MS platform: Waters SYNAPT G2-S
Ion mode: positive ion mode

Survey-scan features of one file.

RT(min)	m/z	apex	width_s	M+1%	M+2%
1.99	102.948	9.9e1	26	-	-
1.99	270.915	9.3e1	15	-	-
2.00	214.917	2.1e2	30	-	-
2.00	191.916	1.8e2	35	-	-
2.00	144.997	1.7e2	87	-	-
2.00	290.888	1.3e2	30	-	-
2.00	214.910	1.2e2	9	-	-
2.00	264.873	1.2e2	24	-	-
2.00	210.972	1.0e2	9	-	-
2.00	184.939	9.9e1	9	-	-
2.02	200.976	2.3e2	13	-	-
2.02	256.899	1.3e2	19	-	-
2.02	168.975	9.6e1	14	-	-
2.04	191.142	2.9e2	7	-	-
2.04	131.085	2.0e2	20	-	-
2.04	293.108	1.9e2	25	-	-
2.04	121.065	1.8e2	15	-	-
2.04	355.069	1.5e2	25	-	-
2.04	194.940	1.4e2	21	-	-
2.04	176.948	1.3e2	26	-	-
2.04	227.937	1.0e2	12	-	-
2.04	171.098	9.6e1	9	-	-
2.05	195.120	1.9e2	119	-	-
2.05	166.946	1.8e2	49	-	-
2.05	205.933	1.2e2	11	-	-
2.05	171.014	1.2e2	19	-	-
2.05	180.888	1.2e2	7	-	-
2.05	190.873	1.1e2	10	-	-
2.05	213.887	9.8e1	13	-	-
2.07	200.951	2.6e2	78	-	-
2.07	134.920	1.2e2	16	-	-
2.07	260.916	1.2e2	9	-	-
2.07	258.951	1.0e2	15	-	-
2.10	217.105	1.6e2	15	-	-
2.10	190.944	1.5e2	59	-	-
2.10	258.899	1.3e2	11	-	-
2.10	242.920	1.0e2	10	-	-
2.12	244.935	3.2e2	18	-	-
2.12	194.909	1.7e2	30	-	-
2.12	198.912	1.4e2	9	-	-
2.12	176.914	1.2e2	82	-	-
2.12	194.999	1.1e2	18	-	-
2.12	136.938	1.0e2	12	-	-
2.12	117.070	9.4e1	7	-	-
2.13	162.099	3.0e2	5	-	-
2.13	132.981	2.0e2	15	-	-
2.13	114.948	1.5e2	43	-	-
2.13	175.951	1.4e2	12	-	-
2.13	213.161	1.2e2	36	-	-
2.13	159.013	1.2e2	75	-	-
2.13	116.965	1.1e2	25	-	-
2.13	247.904	1.1e2	14	-	-
2.13	273.880	1.0e2	13	-	-
2.13	302.893	9.7e1	11	-	-
2.13	248.881	9.5e1	11	-	-
2.13	114.969	9.3e1	8	-	-
2.15	184.940	1.8e2	16	-	-
2.15	220.179	1.5e2	18	-	-
2.15	260.920	1.2e2	5	-	-
2.15	278.905	1.1e2	13	-	-
2.15	322.860	1.0e2	7	-	-
2.15	208.956	1.0e2	35	-	-
2.15	228.874	1.0e2	32	-	-
2.15	264.900	8.9e1	9	-	-
2.15	183.194	8.8e1	6	-	-
2.17	300.876	1.2e2	9	-	-
2.17	240.887	9.0e1	8	-	-
2.18	195.924	2.4e2	9	-	-
2.18	152.930	1.5e2	36	-	-
2.18	182.978	1.3e2	19	-	-
2.18	245.077	1.3e2	31	-	-
2.18	414.265	1.2e2	15	-	-
2.18	149.917	1.1e2	28	-	-
2.18	244.887	9.6e1	8	-	-
2.18	155.154	9.5e1	8	-	-
2.20	256.889	1.4e2	6	-	-
2.20	172.993	1.3e2	33	-	-
2.20	174.934	1.2e2	14	-	-
2.20	152.904	1.1e2	18	-	-
2.20	171.098	9.7e1	22	-	-
2.20	208.913	8.8e1	18	-	-
2.22	234.934	1.4e2	12	-	-
2.22	218.939	1.4e2	46	-	-
2.22	274.897	1.3e2	50	-	-
2.22	195.912	1.2e2	15	-	-
2.22	232.925	9.3e1	12	-	-
2.25	190.873	1.2e2	20	-	-
2.25	254.888	1.1e2	19	-	-
2.25	272.930	1.0e2	24	-	-
2.25	459.814	9.6e1	10	-	-
2.25	237.945	9.1e1	8	-	-
2.25	156.890	9.1e1	8	-	-
2.26	217.103	1.4e2	15	-	-
2.26	188.937	1.1e2	15	-	-
2.26	241.884	1.1e2	15	-	-
2.26	210.971	1.0e2	21	-	-
2.26	258.902	9.8e1	9	-	-
2.26	248.951	8.9e1	7	-	-
2.26	156.076	8.9e1	11	-	-
2.28	140.966	2.3e2	15	-	-
